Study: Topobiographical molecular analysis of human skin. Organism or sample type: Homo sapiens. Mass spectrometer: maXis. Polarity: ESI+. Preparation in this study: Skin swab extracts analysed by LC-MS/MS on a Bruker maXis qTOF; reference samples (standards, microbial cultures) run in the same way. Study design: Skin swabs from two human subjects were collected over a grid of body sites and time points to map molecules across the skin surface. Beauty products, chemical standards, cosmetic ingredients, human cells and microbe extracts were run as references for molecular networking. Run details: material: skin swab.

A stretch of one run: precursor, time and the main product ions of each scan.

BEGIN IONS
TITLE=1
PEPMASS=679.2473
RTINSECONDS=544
365.135 999
337.104 487
366.139 216
338.105 93
663.452 89
383.138 58
439.204 57
327.075 43
495.265 42
END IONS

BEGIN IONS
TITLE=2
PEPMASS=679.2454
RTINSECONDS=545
365.135 999
337.103 534
366.140 208
663.452 124
338.107 92
383.141 69
664.461 45
END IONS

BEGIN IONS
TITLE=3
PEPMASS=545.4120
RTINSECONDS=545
545.418 999
337.106 200
261.144 111
254.168 94
143.088 71
196.146 71
125.090 68
153.081 66
228.998 63
134.085 60
253.038 60
338.109 60
365.140 60
507.396 60
END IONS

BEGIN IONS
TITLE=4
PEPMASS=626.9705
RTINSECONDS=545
626.971 999
173.152 585
269.721 373
423.358 287
115.111 274
233.175 233
625.133 229
231.190 217
365.131 184
625.447 184
272.198 176
298.736 172
624.154 172
289.237 168
END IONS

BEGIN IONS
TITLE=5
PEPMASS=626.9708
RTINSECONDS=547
626.976 999
173.152 749
269.716 342
411.358 333
231.195 304
298.739 271
233.175 247
289.238 238
115.110 219
117.091 188
327.758 171
270.218 164
356.783 150
625.136 150
END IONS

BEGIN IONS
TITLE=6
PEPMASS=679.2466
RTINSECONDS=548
365.135 999
337.103 419
366.139 222
338.109 97
END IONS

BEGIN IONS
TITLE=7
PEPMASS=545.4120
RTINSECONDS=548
545.416 999
337.113 145
261.149 111
209.111 74
135.003 66
167.111 66
338.118 66
345.970 66
529.448 63
401.269 61
527.281 61
543.485 61
117.071 58
284.258 58
END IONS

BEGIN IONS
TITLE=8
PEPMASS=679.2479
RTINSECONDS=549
365.134 999
337.102 436
366.138 212
338.106 58
367.141 42
END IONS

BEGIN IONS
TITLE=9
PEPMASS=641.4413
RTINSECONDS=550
638.468 999
637.965 893
638.969 513
641.445 375
639.469 266
173.152 99
629.953 82
272.191 75
115.109 64
629.454 60
337.101 57
630.458 53
243.178 50
END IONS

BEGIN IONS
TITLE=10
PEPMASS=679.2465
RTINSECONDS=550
365.135 999
337.103 387
366.137 220
338.107 128
END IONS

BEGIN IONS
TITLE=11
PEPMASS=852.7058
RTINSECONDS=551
283.262 999
852.714 776
284.266 241
508.552 98
131.084 93
849.591 93
117.088 88
383.194 88
323.283 85
535.508 80
850.672 80
187.138 75
232.177 75
365.134 75
END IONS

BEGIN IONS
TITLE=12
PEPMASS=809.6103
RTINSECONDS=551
809.616 999
283.263 773
365.134 415
284.268 200
117.092 155
115.112 143
807.615 143
807.534 132
807.572 123
173.156 117
806.065 109
805.658 94
255.234 92
640.435 92
END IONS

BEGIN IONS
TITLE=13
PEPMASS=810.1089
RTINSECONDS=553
810.113 999
283.264 892
365.133 320
117.090 254
233.170 189
807.550 176
173.154 166
284.262 166
808.552 141
115.111 138
338.094 129
806.594 119
549.486 104
363.213 101
END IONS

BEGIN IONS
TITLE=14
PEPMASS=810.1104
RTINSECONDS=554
810.118 999
283.263 672
365.134 492
284.266 182
173.151 123
807.541 117
231.198 99
289.245 93
291.211 87
115.109 85
806.608 83
366.137 79
115.076 73
801.203 67
END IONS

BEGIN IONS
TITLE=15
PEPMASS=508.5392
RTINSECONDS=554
508.543 999
337.102 166
365.132 105
257.265 103
175.118 74
256.264 74
177.092 68
193.129 68
100.077 66
212.130 66
105.072 63
435.338 63
175.153 60
298.295 60
END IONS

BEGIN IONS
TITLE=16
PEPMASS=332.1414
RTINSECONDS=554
149.060 999
105.033 296
150.063 165
106.036 80
103.015 57
297.207 55
107.969 51
128.951 51
96.980 47
121.109 47
265.143 45
107.048 43
139.073 43
256.866 41
END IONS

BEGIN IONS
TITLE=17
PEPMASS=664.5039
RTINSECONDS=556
664.510 999
656.494 103
655.995 94
173.153 86
231.195 55
117.089 45
661.473 45
656.991 44
661.529 44
115.110 39
323.183 37
662.501 36
233.173 35
658.979 33
END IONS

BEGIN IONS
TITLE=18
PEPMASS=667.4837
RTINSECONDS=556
667.488 999
664.511 905
665.012 801
665.511 367
173.153 213
115.112 109
365.140 106
658.487 96
117.090 93
656.501 87
655.996 84
231.195 78
233.179 75
656.996 71
END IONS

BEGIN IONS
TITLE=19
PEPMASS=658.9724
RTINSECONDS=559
656.491 999
655.998 739
401.228 490
173.151 383
231.195 314
117.090 287
656.996 283
283.258 222
269.721 214
298.738 195
309.279 191
655.502 184
301.214 172
656.595 172
END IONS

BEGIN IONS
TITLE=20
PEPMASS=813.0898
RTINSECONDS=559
810.117 999
809.616 757
810.619 716
813.096 510
365.133 430
173.154 266
811.120 247
499.341 134
233.177 109
115.111 105
366.139 105
801.613 103
175.132 99
283.262 95
END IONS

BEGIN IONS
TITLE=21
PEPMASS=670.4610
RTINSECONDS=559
667.490 999
666.988 890
667.991 587
670.469 375
668.490 155
173.152 72
658.977 67
658.481 53
END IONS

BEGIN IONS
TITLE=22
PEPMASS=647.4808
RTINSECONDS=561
337.103 999
645.463 128
338.107 111
361.195 78
173.151 72
644.459 45
647.483 44
175.134 43
309.275 43
365.133 43
END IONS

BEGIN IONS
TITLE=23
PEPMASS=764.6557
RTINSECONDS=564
283.262 999
764.657 662
284.268 316
337.104 205
453.326 178
760.555 158
211.095 108
711.496 108
366.140 104
467.302 104
762.563 101
167.068 91
298.745 91
395.349 91
END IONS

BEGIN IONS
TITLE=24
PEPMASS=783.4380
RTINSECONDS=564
337.104 999
338.105 258
365.134 154
780.642 96
255.230 77
781.631 77
779.598 72
345.205 62
339.110 54
781.534 54
469.325 53
254.961 46
255.158 45
375.235 45
END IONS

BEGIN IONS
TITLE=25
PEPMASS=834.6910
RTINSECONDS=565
309.277 999
834.704 827
310.278 391
831.614 226
337.096 189
127.151 159
307.257 145
173.156 135
804.081 135
365.136 132
831.109 132
830.591 118
832.614 105
650.573 95
END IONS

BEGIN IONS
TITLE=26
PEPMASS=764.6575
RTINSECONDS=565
764.662 999
283.262 963
284.265 308
365.134 180
337.105 128
762.645 124
223.169 120
305.174 116
761.638 116
227.967 112
273.199 108
167.109 104
475.260 104
244.170 100
END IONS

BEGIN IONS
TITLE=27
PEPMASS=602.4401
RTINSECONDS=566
602.440 999
365.135 886
317.169 682
366.138 457
261.106 269
397.376 220
318.173 183
600.514 177
311.258 167
599.431 167
203.163 156
570.528 156
327.752 150
411.387 145
END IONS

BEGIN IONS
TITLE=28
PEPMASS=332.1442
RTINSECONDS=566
149.058 999
105.031 242
150.062 168
106.034 58
277.213 56
149.087 52
199.148 52
285.221 52
107.037 50
273.143 46
296.228 43
197.113 41
END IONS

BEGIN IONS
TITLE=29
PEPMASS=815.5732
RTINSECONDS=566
812.595 999
812.092 845
813.096 743
813.600 397
815.572 311
811.623 112
429.282 96
365.131 94
811.110 77
173.152 64
255.157 49
811.474 49
232.197 46
619.428 42
END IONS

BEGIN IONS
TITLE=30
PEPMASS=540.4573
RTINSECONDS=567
211.133 999
193.123 348
212.133 276
538.423 118
337.103 116
133.103 103
194.125 92
113.057 85
238.252 78
119.087 76
522.482 76
538.533 76
175.113 72
481.400 69
END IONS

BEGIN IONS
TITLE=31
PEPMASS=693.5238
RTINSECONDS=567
693.531 999
255.231 187
173.154 173
353.075 137
382.110 135
685.017 121
687.484 121
283.264 118
685.515 118
381.112 115
690.485 112
233.170 110
691.468 110
690.535 107
END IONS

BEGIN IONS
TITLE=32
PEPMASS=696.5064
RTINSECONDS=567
693.532 999
694.030 994
696.514 643
694.531 463
115.111 253
255.233 177
381.111 169
283.261 166
309.279 161
173.154 150
687.492 150
425.259 142
117.092 128
382.112 120
END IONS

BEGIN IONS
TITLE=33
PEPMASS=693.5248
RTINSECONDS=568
693.529 999
381.109 63
173.151 61
115.111 60
685.023 59
685.515 56
255.228 47
309.275 42
691.521 40
117.089 38
283.261 38
353.080 36
175.129 35
690.504 34
END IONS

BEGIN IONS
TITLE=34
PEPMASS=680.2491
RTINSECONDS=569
365.135 999
337.103 510
366.139 201
338.109 159
367.140 69
END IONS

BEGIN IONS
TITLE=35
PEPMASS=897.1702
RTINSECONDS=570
897.181 999
117.089 458
173.156 394
283.266 363
231.196 280
894.663 274
895.669 274
115.111 267
559.517 261
482.374 242
893.725 242
323.261 210
559.453 204
186.115 197
END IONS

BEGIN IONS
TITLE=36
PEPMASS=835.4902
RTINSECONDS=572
337.104 999
309.279 443
310.279 187
338.105 149
833.599 121
832.627 107
522.397 88
521.382 86
365.132 84
832.699 84
833.667 70
832.106 64
339.108 61
771.589 57
END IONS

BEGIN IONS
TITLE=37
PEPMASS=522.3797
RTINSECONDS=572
522.385 999
349.241 331
327.254 231
270.310 200
484.389 192
207.164 184
337.097 184
385.865 184
282.044 177
256.252 169
296.286 169
519.420 169
328.250 161
507.429 161
END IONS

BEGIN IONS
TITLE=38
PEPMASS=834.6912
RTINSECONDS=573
309.277 999
834.704 973
337.104 265
832.683 143
831.626 99
173.153 91
261.107 83
310.281 75
830.634 73
832.592 73
229.212 70
111.077 68
819.648 68
309.178 65
END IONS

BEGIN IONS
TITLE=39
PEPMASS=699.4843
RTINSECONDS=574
696.509 999
696.008 600
697.010 395
699.488 230
697.514 180
309.279 62
115.111 45
117.090 42
173.153 41
688.000 40
END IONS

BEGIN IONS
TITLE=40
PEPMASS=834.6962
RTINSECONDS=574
834.703 999
309.278 670
310.279 269
831.597 101
173.156 80
365.139 75
133.086 69
832.563 65
111.080 63
311.289 63
269.249 57
95.085 53
214.152 53
432.861 53
END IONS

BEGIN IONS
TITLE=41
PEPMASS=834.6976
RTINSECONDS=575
834.702 999
309.277 687
310.279 245
832.683 184
311.284 85
307.264 81
831.614 75
147.121 70
365.137 70
830.624 68
832.613 60
95.094 55
121.102 55
159.101 55
END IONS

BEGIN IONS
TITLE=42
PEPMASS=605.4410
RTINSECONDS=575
365.134 999
366.136 309
598.126 190
261.107 180
262.252 174
600.107 161
267.159 155
603.799 135
602.469 132
265.142 126
599.778 122
233.177 119
367.143 116
598.442 116
END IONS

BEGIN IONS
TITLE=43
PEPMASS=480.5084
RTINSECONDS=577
480.513 999
141.113 446
465.376 98
256.266 83
283.174 83
435.356 60
129.985 56
455.240 56
167.032 54
331.127 54
145.956 52
162.905 52
143.085 50
112.084 48
END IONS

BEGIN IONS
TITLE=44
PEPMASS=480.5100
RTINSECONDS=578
480.513 999
141.113 201
256.268 151
435.362 128
465.372 78
112.087 75
261.109 75
361.941 75
267.167 70
317.051 70
325.167 67
337.108 67
116.116 61
229.242 61
END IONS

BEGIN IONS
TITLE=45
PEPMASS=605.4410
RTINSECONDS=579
365.136 999
590.545 351
366.136 317
598.455 290
262.251 232
261.105 205
572.542 160
601.422 160
602.473 160
309.272 147
298.737 143
267.153 140
603.457 133
503.351 126
END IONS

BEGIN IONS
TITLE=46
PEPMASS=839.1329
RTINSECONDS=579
839.141 999
309.277 718
836.704 650
310.281 617
835.702 509
115.112 386
117.091 336
365.137 336
837.624 241
680.616 236
835.564 232
227.198 213
830.121 200
173.154 195
END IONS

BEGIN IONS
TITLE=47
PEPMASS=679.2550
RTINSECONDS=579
365.136 999
337.103 578
366.138 239
338.106 90
283.261 57
END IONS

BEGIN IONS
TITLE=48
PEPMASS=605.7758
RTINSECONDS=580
365.135 999
366.138 355
261.108 285
605.782 255
603.452 200
309.287 188
319.188 170
602.971 167
590.552 152
598.122 143
600.102 131
289.232 125
600.441 125
601.425 125
END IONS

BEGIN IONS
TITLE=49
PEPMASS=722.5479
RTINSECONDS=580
722.553 999
283.262 713
720.634 611
117.089 207
284.265 190
381.111 140
714.549 100
720.537 100
719.535 98
115.109 94
719.622 89
309.276 83
715.040 76
267.151 71
END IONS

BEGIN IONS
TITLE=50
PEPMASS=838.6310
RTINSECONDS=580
838.633 999
309.278 709
835.705 500
117.091 357
310.281 327
834.698 271
173.152 244
836.708 219
227.197 155
291.226 145
662.608 140
115.112 138
231.196 130
349.261 125
END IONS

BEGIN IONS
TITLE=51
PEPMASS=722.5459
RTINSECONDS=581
722.554 999
283.261 440
720.633 382
173.151 177
117.089 92
381.110 85
115.111 76
284.265 62
383.106 56
714.032 54
231.194 51
720.545 48
175.133 45
719.619 45
END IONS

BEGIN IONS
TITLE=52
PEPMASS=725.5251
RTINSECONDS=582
723.053 999
722.548 666
725.532 404
723.553 297
173.151 173
381.107 162
283.259 134
115.111 109
714.549 89
117.091 83
721.639 67
284.265 60
715.049 58
199.162 57
END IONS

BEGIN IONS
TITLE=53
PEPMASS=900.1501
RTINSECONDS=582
897.178 999
896.680 727
897.676 633
900.156 554
898.180 277
173.152 186
231.193 142
115.109 121
175.132 85
337.101 79
898.281 75
365.135 66
897.555 65
619.439 63
END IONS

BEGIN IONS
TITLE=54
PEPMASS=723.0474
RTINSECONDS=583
723.054 999
283.262 298
720.633 157
381.109 115
284.269 92
721.318 88
115.111 80
173.154 74
721.542 74
714.034 52
365.132 47
714.536 43
117.089 42
382.112 39
END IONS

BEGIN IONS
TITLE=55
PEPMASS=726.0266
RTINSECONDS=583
723.054 999
722.551 690
723.558 517
726.033 411
173.155 306
724.048 235
115.111 159
381.110 106
714.031 106
175.132 91
714.544 90
231.197 82
284.272 78
722.329 72
END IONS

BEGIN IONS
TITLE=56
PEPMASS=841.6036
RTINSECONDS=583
838.635 999
839.134 909
839.640 756
841.613 659
173.153 321
117.091 151
365.131 136
227.203 123
115.112 103
231.194 103
175.130 80
131.107 73
445.310 73
837.640 62
END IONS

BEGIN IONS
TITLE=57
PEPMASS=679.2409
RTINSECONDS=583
365.136 999
337.103 849
366.138 296
338.108 155
283.263 90
367.142 57
676.612 42
END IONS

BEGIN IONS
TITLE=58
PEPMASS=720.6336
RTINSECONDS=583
720.633 999
283.262 741
173.153 630
298.740 602
231.195 430
714.031 372
269.720 369
115.111 366
233.175 357
327.766 327
214.152 291
347.279 281
174.159 257
291.219 248
END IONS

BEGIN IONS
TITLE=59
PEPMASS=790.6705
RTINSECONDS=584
790.677 999
309.278 458
310.280 267
788.650 127
233.181 86
307.261 79
788.606 75
337.110 72
111.084 68
121.104 63
365.123 61
521.475 59
153.140 57
271.877 57
END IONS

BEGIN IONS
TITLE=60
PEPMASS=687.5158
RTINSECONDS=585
309.279 999
687.519 749
310.283 270
255.229 177
684.565 169
283.265 163
307.261 146
684.488 138
685.531 129
365.140 124
685.817 124
284.265 101
205.197 90
297.178 87
END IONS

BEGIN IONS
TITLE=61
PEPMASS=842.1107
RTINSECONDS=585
839.138 999
838.635 888
839.646 870
842.115 698
840.143 425
115.111 241
173.154 220
227.200 197
231.196 154
175.131 144
117.090 121
233.175 116
241.197 87
291.214 83
END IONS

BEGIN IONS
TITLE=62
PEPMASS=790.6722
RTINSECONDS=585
790.674 999
309.278 698
310.283 151
788.665 144
787.609 108
311.282 94
531.363 85
307.260 78
788.610 73
298.737 66
537.392 64
771.633 61
121.100 59
405.327 59
END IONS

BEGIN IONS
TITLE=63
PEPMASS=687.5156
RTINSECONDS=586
309.276 999
687.520 592
310.282 265
685.512 241
255.231 138
307.262 99
119.087 96
308.275 92
95.087 90
311.285 83
133.086 81
345.146 77
684.530 75
685.031 68
END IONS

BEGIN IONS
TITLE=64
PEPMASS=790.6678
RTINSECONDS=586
309.277 999
790.677 854
310.280 230
788.658 147
365.140 94
312.300 83
591.455 71
121.096 62
307.264 62
788.567 62
205.118 60
789.081 60
392.286 57
269.724 55
END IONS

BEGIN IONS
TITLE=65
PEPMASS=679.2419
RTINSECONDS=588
365.135 999
337.104 589
366.137 235
338.107 109
283.267 61
END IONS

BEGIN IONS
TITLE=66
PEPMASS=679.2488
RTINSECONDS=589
365.135 999
337.103 494
366.138 246
338.108 75
283.263 47
367.140 43
END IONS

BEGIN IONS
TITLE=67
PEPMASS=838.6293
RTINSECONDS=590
838.632 999
283.261 96
117.090 94
115.111 82
310.282 82
173.153 81
835.701 81
175.131 51
233.174 45
337.103 42
309.275 39
226.952 35
835.914 33
231.195 29
END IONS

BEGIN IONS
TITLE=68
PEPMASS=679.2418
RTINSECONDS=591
365.135 999
337.103 546
366.138 252
338.106 176
367.137 60
END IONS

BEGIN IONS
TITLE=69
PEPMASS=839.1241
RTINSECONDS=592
839.132 999
173.153 407
837.603 400
269.718 279
233.172 250
830.615 227
298.736 189
231.196 186
283.261 173
117.091 170
301.214 170
299.239 166
836.703 166
830.117 150
END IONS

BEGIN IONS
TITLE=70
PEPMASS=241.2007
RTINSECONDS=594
241.202 999
164.080 101
231.058 95
105.029 92
196.992 92
125.983 85
187.985 85
160.994 82
140.134 79
150.972 76
219.113 76
156.892 70
206.973 70
220.064 66
END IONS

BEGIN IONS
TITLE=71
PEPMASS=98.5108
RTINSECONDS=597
98.512 999
89.507 465
88.508 83
90.007 64
96.511 64
90.504 56
END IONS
